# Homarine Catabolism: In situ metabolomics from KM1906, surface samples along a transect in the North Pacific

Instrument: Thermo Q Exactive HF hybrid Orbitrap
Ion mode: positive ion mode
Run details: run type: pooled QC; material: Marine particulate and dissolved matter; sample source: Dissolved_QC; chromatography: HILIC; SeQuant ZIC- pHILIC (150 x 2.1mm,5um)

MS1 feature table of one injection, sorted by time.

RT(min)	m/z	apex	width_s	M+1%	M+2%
14.68	113.060	1.6e4	69	-	-
14.68	354.051	1.5e4	42	-	-
14.71	204.913	7.9e4	12	-	-
14.71	498.856	5.2e4	10	28	-
14.71	420.878	5.1e4	9	-	-
14.71	378.906	4.3e4	34	-	-
14.71	180.895	4.2e4	9	-	-
14.71	342.901	3.3e4	10	-	-
14.71	199.930	1.5e4	9	-	-
14.71	151.097	1.5e4	17	-	-
14.72	164.128	3.2e4	24	-	-
14.72	223.945	2.3e4	8	-	-
14.72	166.917	2.3e4	9	-	-
14.72	270.885	2.2e4	12	-	-
14.72	338.885	2.0e4	22	-	-
14.72	124.041	1.9e4	31	-	-
14.72	520.838	1.8e4	18	-	-
14.74	576.833	2.0e4	10	-	-
14.74	117.103	2.0e4	85	-	-
14.74	227.543	1.5e4	16	-	-
14.75	143.011	1.6e4	39	-	-
14.75	185.117	1.5e4	115	-	-
14.75	360.868	1.5e4	12	-	-
14.75	174.113	1.4e4	55	-	-
14.77	300.928	3.4e4	38	-	-
14.77	294.973	1.8e4	23	-	-
14.77	442.860	1.7e4	9	-	-
14.77	477.870	1.5e4	11	-	-
14.78	89.108	4.9e4	187	-	-
14.78	335.979	2.6e4	38	-	-
14.78	135.067	1.7e4	28	-	-
14.78	249.185	1.5e4	30	-	-
14.80	101.080	1.8e4	43	-	-
14.80	452.881	1.7e4	54	-	-
14.80	274.911	1.6e4	25	-	-
14.81	294.952	4.8e4	55	-	-
14.83	261.121	1.9e4	36	-	-
14.85	246.099	1.7e4	155	-	-
14.85	421.875	1.5e4	12	-	-
14.85	129.957	1.5e4	45	-	-
14.85	378.863	1.5e4	28	-	-
14.86	316.955	1.6e4	12	-	-
14.86	338.870	1.6e4	26	-	-
14.88	313.996	3.9e4	59	-	-
14.88	186.912	1.7e4	31	-	-
14.88	416.862	1.7e4	33	-	-
14.88	423.904	1.6e4	12	-	-
14.90	234.077	7.7e4	80	-	-
14.90	300.885	3.8e4	35	-	-
14.90	315.921	1.9e4	35	-	-
14.90	162.985	1.7e4	101	-	-
14.90	380.895	1.7e4	61	-	-
14.91	275.928	2.6e4	30	-	-
14.93	471.936	1.5e4	13	-	-
14.94	274.894	1.7e4	35	-	-
14.94	304.937	1.7e4	34	-	-
14.97	279.903	1.5e4	46	-	-
14.99	249.185	1.7e4	18	-	-
15.01	242.908	2.2e4	32	-	-
15.01	217.950	1.7e4	29	-	-
15.02	478.866	5.8e4	181	-	-
15.04	480.859	2.0e4	25	-	-
15.07	381.881	2.1e4	32	-	-
15.07	314.147	1.9e4	27	-	-
15.07	320.969	1.7e4	30	-	-
15.07	151.097	1.7e4	10	-	-
15.07	170.154	1.6e4	18	-	-
15.07	591.924	1.6e4	22	-	-
15.07	128.082	1.6e4	117	-	-
15.10	553.871	1.5e4	11	-	-
15.12	456.883	3.0e4	177	-	-
15.12	112.095	1.6e4	22	-	-
15.13	124.041	1.8e4	16	-	-
15.13	521.876	1.7e4	23	-	-
15.13	421.874	1.6e4	34	-	-
15.13	227.540	1.5e4	23	-	-
15.20	295.973	1.8e4	116	-	-
15.20	471.936	1.7e4	12	-	-
15.21	441.903	1.5e4	28	-	-
15.23	84.064	8.9e4	9	-	-
15.32	124.040	1.8e4	20	-	-
15.32	238.035	1.6e4	17	-	-
15.37	108.045	1.6e4	9	-	-
15.37	106.066	1.6e4	21	-	-
15.37	105.070	1.6e4	133	-	-
15.37	284.295	1.5e4	27	-	-
15.37	165.068	1.5e4	12	-	-
15.39	85.052	4.0e4	12	-	-
15.39	86.097	2.1e4	30	-	-
15.39	97.051	1.8e4	21	-	-
15.40	186.197	1.6e4	11	-	-
15.40	379.903	1.5e4	49	-	-
15.42	84.045	1.6e4	9	-	-
15.42	135.067	1.5e4	50	-	-
15.43	475.894	3.1e4	160	-	-
15.43	338.870	1.7e4	41	-	-
15.43	108.056	1.7e4	6	-	-
15.46	210.197	1.7e4	145	-	-
15.46	556.843	1.6e4	7	-	-
15.46	178.123	1.6e4	183	-	-
15.46	113.046	1.5e4	12	-	-
15.53	573.913	2.0e4	78	-	-
15.53	217.950	1.5e4	19	-	-
15.54	397.916	5.2e4	163	-	-
15.54	552.872	2.8e4	65	-	-
15.54	600.850	2.8e4	96	-	-
15.54	214.984	1.5e4	66	-	-
15.56	500.891	3.7e4	111	-	-
15.56	504.862	2.8e4	42	-	-
15.56	314.147	1.6e4	30	-	-
15.56	506.853	1.6e4	8	-	-
15.58	183.102	1.6e4	118	-	-
15.59	101.080	1.5e4	58	-	-
15.61	367.094	3.2e4	18	-	-
15.61	522.873	3.0e4	142	-	-
15.61	165.068	1.5e4	8	-	-
15.62	216.160	1.6e4	149	-	-
15.64	104.107	1.6e4	62	-	-
15.64	358.202	1.5e4	56	-	-
15.65	124.041	1.7e4	25	-	-
15.65	73.077	1.6e4	46	-	-
15.67	393.958	2.6e4	90	-	-
15.69	390.965	4.3e4	156	-	-
15.69	582.840	2.4e4	113	-	-
15.69	521.876	1.5e4	72	-	-
15.69	218.985	1.5e4	80	-	-
15.70	578.868	3.0e4	137	-	-
15.70	596.879	2.5e4	91	-	-
15.70	197.154	1.5e4	9	-	-
15.72	518.902	2.9e4	59	-	-
15.72	207.018	2.1e4	84	-	-
15.73	66.035	1.5e4	39	-	-
15.75	178.986	2.6e4	56	-	-
15.76	476.892	2.4e4	45	-	-
15.76	458.914	1.6e4	32	-	-
15.78	60.058	2.3e4	38	-	-
15.78	191.128	1.8e4	74	-	-
15.80	313.984	4.2e4	121	-	-
15.80	362.929	3.0e4	75	-	-
15.80	186.953	2.2e4	87	-	-
15.84	444.895	2.5e4	104	-	-
15.84	124.041	2.2e4	10	-	-
15.84	151.097	1.9e4	57	-	-
15.86	240.884	1.5e4	17	-	-
15.88	451.928	1.5e4	50	-	-
15.89	495.935	2.3e4	49	-	-
15.91	244.933	4.5e4	169	-	-
15.91	124.041	2.3e4	35	-	-
15.92	164.971	1.5e4	51	-	-
15.94	104.108	1.9e4	12	-	-
15.96	501.888	1.6e4	85	-	-
16.00	193.002	2.5e4	49	-	-
16.00	579.867	1.8e4	53	-	-
16.02	133.097	3.5e4	38	-	-
16.04	513.946	1.9e4	106	-	-
16.05	435.951	2.9e4	97	-	-
16.07	156.991	4.6e4	7	-	-
16.07	506.854	1.8e4	13	-	-
16.08	175.054	1.5e4	36	-	-
16.10	208.935	1.6e4	126	-	-
16.12	208.128	1.5e4	53	-	-
16.12	678.827	1.5e4	114	-	-
16.13	211.097	1.7e4	74	-	-
16.13	200.968	1.6e4	57	-	-
16.15	243.937	1.9e4	28	-	-
16.15	171.102	1.6e4	191	-	-
16.15	517.905	1.5e4	84	-	-
16.15	660.817	1.5e4	20	-	-
16.16	318.939	5.5e4	116	-	-
16.16	499.894	2.1e4	74	-	-
16.16	111.081	1.9e4	202	-	-
16.16	227.542	1.5e4	10	-	-
16.18	162.907	3.3e4	100	-	-
16.18	591.924	2.0e4	12	-	-
16.20	113.060	1.6e4	47	-	-
16.20	104.107	1.5e4	10	-	-
16.21	357.974	2.4e4	97	-	-
16.21	423.905	1.7e4	30	-	-
16.21	249.185	1.6e4	64	-	-
16.23	440.907	2.6e4	143	-	-
16.23	452.881	1.5e4	24	-	-
16.23	139.076	1.5e4	156	-	-
16.24	469.939	6.6e4	148	37	-
16.24	143.011	1.6e4	88	-	-
16.24	360.181	1.5e4	17	-	-
16.28	151.097	1.6e4	16	-	-
16.28	422.912	1.6e4	99	-	-
16.28	441.904	1.4e4	13	-	-
16.31	73.077	1.6e4	31	-	-
16.31	129.091	1.6e4	10	-	-
16.31	173.081	1.6e4	13	-	-
16.31	165.068	1.5e4	29	-	-
16.34	130.061	1.5e4	98	-	-
16.36	227.543	1.5e4	36	-	-
16.37	416.862	1.7e4	33	-	-
16.39	577.871	1.8e4	28	-	-
16.45	443.899	1.6e4	108	-	-
16.47	395.920	5.9e4	175	-	-
16.47	656.846	1.9e4	120	-	-
16.48	184.889	2.8e4	104	-	-
16.48	573.913	1.6e4	18	-	-
16.51	457.880	3.4e4	183	-	-
16.51	124.041	1.9e4	16	-	-
16.51	240.884	1.5e4	54	-	-
16.53	398.914	3.0e4	135	-	-
16.55	340.349	1.7e4	24	-	-
16.55	156.077	1.5e4	44	-	-
16.56	120.056	4.7e4	15	-	-
16.56	86.097	3.2e4	8	-	-
16.56	473.898	2.6e4	37	-	-
16.56	113.046	2.5e4	12	-	-
16.56	108.045	2.0e4	24	-	-
16.56	303.903	1.6e4	80	-	-
16.58	96.056	5.3e4	19	-	-
16.58	85.052	5.1e4	11	-	-
16.58	69.045	4.1e4	10	-	-
16.58	77.039	3.5e4	111	-	-
16.58	123.056	3.1e4	18	-	-
16.58	97.051	2.7e4	11	-	-
16.58	107.061	2.5e4	5	-	-
16.58	153.077	2.0e4	32	-	-
16.58	547.916	1.9e4	138	-	-
16.58	228.105	1.8e4	22	-	-
16.58	106.066	1.7e4	21	-	-
16.61	379.902	2.0e4	114	-	-
16.61	144.081	1.8e4	39	-	-
16.61	170.118	1.5e4	9	-	-
16.64	148.112	2.0e4	75	-	-
16.64	99.067	2.0e4	71	-	-
16.64	73.077	1.6e4	17	-	-
16.64	423.869	1.5e4	26	-	-
16.66	277.099	1.9e4	90	-	-
16.66	581.843	1.6e4	17	-	-
16.67	266.915	2.1e4	153	-	-
16.67	125.082	1.6e4	65	-	-
16.69	63.064	1.8e4	5	-	-
16.69	135.067	1.7e4	21	-	-
16.69	477.869	1.6e4	97	-	-
16.72	175.054	1.9e4	89	-	-
16.74	124.042	1.8e4	24	-	-
16.75	304.900	3.8e4	169	-	-
16.75	191.128	1.9e4	85	-	-
16.75	227.545	1.6e4	12	-	-
16.75	412.890	1.6e4	16	-	-
16.75	93.070	1.5e4	87	-	-
16.77	462.147	1.6e4	95	-	-
16.78	404.859	1.9e4	42	-	-
16.78	130.061	1.5e4	26	-	-
16.78	471.936	1.5e4	8	-	-
16.80	399.891	6.5e4	180	-	-
16.80	382.877	5.8e4	181	-	-
16.80	479.863	2.9e4	97	-	-
16.80	517.905	1.5e4	9	-	-
16.82	106.972	2.2e4	31	-	-
16.82	213.160	1.8e4	61	-	-
16.83	321.914	3.4e4	97	-	-
16.83	381.881	2.1e4	82	-	-
16.83	380.895	1.6e4	86	-	-
16.85	74.061	6.0e4	291	-	-
16.85	468.942	2.0e4	111	-	-
16.85	297.961	1.6e4	25	-	-
16.85	173.081	1.5e4	15	-	-
16.86	335.979	2.1e4	68	-	-
16.86	383.877	1.8e4	175	-	-
16.86	369.135	1.5e4	25	-	-
16.88	227.543	1.6e4	43	-	-
16.89	314.147	1.7e4	49	-	-
16.89	580.860	1.7e4	16	-	-
16.89	373.950	1.7e4	61	-	-
16.89	660.817	1.6e4	31	-	-
16.93	203.956	8.1e4	96	-	-
16.93	179.010	1.5e4	9	-	-
16.94	170.154	1.7e4	51	-	-
16.96	136.076	1.9e4	19	-	-
16.96	295.973	1.7e4	48	-	-
16.99	421.873	1.8e4	101	-	-
17.00	502.882	2.6e4	112	-	-
17.02	422.870	5.6e4	181	-	-
17.02	304.248	2.3e4	112	-	-
17.04	323.910	2.2e4	181	-	-
17.04	128.082	2.1e4	54	-	-
17.04	117.066	1.6e4	7	-	-
17.04	202.934	1.5e4	10	-	-
17.05	218.985	1.8e4	88	-	-
17.07	402.885	3.6e4	30	-	-
17.08	480.859	2.5e4	44	-	-
17.08	178.123	1.5e4	24	-	-
17.10	423.869	1.6e4	52	-	-
17.10	176.962	1.6e4	54	-	-
17.13	344.893	2.8e4	142	-	-
17.15	300.885	3.7e4	70	-	-
17.15	340.349	1.7e4	37	-	-
17.16	119.040	2.0e4	82	-	-
17.16	124.041	1.8e4	10	-	-
17.16	72.045	1.5e4	100	-	-
17.23	140.144	1.5e4	15	-	-
17.24	137.057	1.6e4	12	-	-
17.24	122.060	1.6e4	70	-	-
17.24	423.904	1.5e4	15	-	-
17.26	280.900	1.8e4	69	-	-
17.26	462.147	1.5e4	36	-	-
17.26	86.097	1.5e4	35	-	-
17.29	123.067	3.3e4	101	-	-
17.29	202.934	1.7e4	33	-	-
17.29	97.051	1.5e4	19	-	-
17.30	133.097	2.0e4	25	-	-
17.32	338.870	1.8e4	69	-	-
17.32	279.903	1.7e4	53	-	-
17.32	169.086	1.4e4	6	-	-
17.34	274.910	2.4e4	48	-	-
17.35	374.904	1.7e4	74	-	-
17.35	356.280	1.6e4	86	-	-
17.37	296.918	2.0e4	43	-	-
17.37	129.957	1.7e4	83	-	-
17.37	303.903	1.6e4	12	-	-
17.38	164.930	5.9e4	84	-	-
17.38	506.853	1.9e4	78	-	-
17.40	452.881	2.8e4	51	-	-
17.40	139.076	1.6e4	67	-	-
17.40	179.011	1.6e4	38	-	-
17.41	356.881	3.3e4	37	-	-
17.41	124.041	2.3e4	19	-	-
17.41	346.983	1.7e4	13	-	-
17.41	596.879	1.5e4	8	-	-
17.46	218.937	6.0e4	80	-	-
17.46	240.919	4.0e4	41	-	-
17.46	375.938	2.9e4	33	-	-
17.46	294.973	1.9e4	40	-	-
17.46	125.082	1.8e4	25	-	-
17.46	378.863	1.6e4	59	-	-
17.46	206.140	1.5e4	23	-	-
17.48	482.837	2.4e4	80	-	-
17.48	89.060	1.7e4	196	-	-
17.48	107.967	1.7e4	60	-	-
17.49	78.956	3.5e4	73	-	-
17.49	120.973	3.4e4	70	-	-
17.51	168.946	9.0e4	80	-	-
17.51	297.961	1.9e4	35	-	-
17.51	416.862	1.8e4	17	-	-
17.51	170.154	1.6e4	47	-	-
17.53	96.958	7.8e4	181	-	-
17.53	140.959	4.3e4	70	-	-
17.54	268.893	4.6e4	42	-	-
17.54	315.921	2.8e4	12	-	-
17.54	418.896	1.9e4	83	-	-
17.54	351.938	1.9e4	40	-	-
17.54	73.077	1.6e4	67	-	-
17.54	211.097	1.5e4	30	-	-
17.56	220.926	6.3e4	75	-	-
17.56	217.950	1.8e4	70	-	-
17.57	122.007	4.2e4	87	-	-
17.57	275.928	2.0e4	63	-	-
17.57	212.936	1.7e4	35	-	-
17.59	278.903	8.1e4	80	-	-
17.59	234.918	7.7e4	74	-	-
17.59	250.051	2.4e4	80	-	-
17.59	242.908	2.3e4	78	-	-
17.59	186.912	1.9e4	67	-	-
17.59	274.894	1.6e4	76	-	-
17.59	165.068	1.6e4	34	-	-
17.59	143.011	1.5e4	59	-	-
17.59	197.017	1.5e4	17	-	-
17.60	136.950	4.7e4	74	-	-
17.65	230.916	1.6e4	43	-	-
17.67	142.948	8.4e4	114	-	-
17.68	136.950	4.2e4	10	-	-
17.68	304.937	1.7e4	70	-	-
17.68	147.113	1.5e4	8	-	-
17.70	186.944	3.9e4	76	-	-
17.70	208.935	2.3e4	40	-	-
17.70	298.903	1.7e4	26	-	-
17.75	101.035	1.8e4	75	-	-
17.78	124.041	1.6e4	5	-	-
17.79	640.787	2.8e4	9	-	-
17.79	520.356	2.6e4	19	-	-
17.79	584.792	2.5e4	20	-	-
17.79	381.854	2.5e4	23	-	-
17.79	544.799	2.2e4	7	-	-
17.79	412.817	2.0e4	5	-	-
17.79	539.843	1.8e4	17	-	-
17.79	211.097	1.6e4	51	-	-
17.79	368.827	1.6e4	6	-	-
17.79	447.827	1.5e4	7	-	-
17.79	347.867	1.5e4	5	-	-
17.81	562.810	2.3e4	11	-	-
17.81	286.874	2.2e4	18	-	-
17.81	522.817	1.7e4	8	-	-
17.81	195.122	1.5e4	34	-	-
17.82	365.952	1.7e4	11	-	-
17.85	302.991	2.1e4	19	-	-
17.85	227.543	2.0e4	31	-	-
17.85	484.832	1.9e4	21	-	-
17.87	542.890	5.7e4	9	-	-
17.87	344.929	3.3e4	17	-	-
17.87	366.911	2.9e4	19	-	-
17.87	786.651	2.2e4	13	-	-
17.87	625.726	1.7e4	13	-	-
17.87	202.144	1.5e4	73	-	-
17.89	85.052	7.8e4	9	-	-
17.89	382.889	7.6e4	18	-	-
